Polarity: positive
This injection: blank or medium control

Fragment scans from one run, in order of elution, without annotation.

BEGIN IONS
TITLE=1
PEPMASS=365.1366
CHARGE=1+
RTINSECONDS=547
62.982 17
80.948 6
90.977 52
129.988 100
158.965 7
160.968 5
165.988 4
177.002 4
184.889 23
350.967 5
365.135 31
END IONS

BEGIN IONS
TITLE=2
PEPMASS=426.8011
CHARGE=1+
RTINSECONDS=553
90.977 100
184.889 29
346.135 6
END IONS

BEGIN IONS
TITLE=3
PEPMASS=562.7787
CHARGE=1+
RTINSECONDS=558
53.023 4
66.914 5
90.977 100
133.969 5
158.964 43
226.951 25
275.735 6
312.927 6
344.147 6
358.953 6
END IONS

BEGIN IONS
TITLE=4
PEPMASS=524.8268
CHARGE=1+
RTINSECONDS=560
73.007 6
139.037 6
184.889 100
252.876 72
262.234 6
274.296 8
320.864 32
327.896 7
380.944 6
500.012 7
END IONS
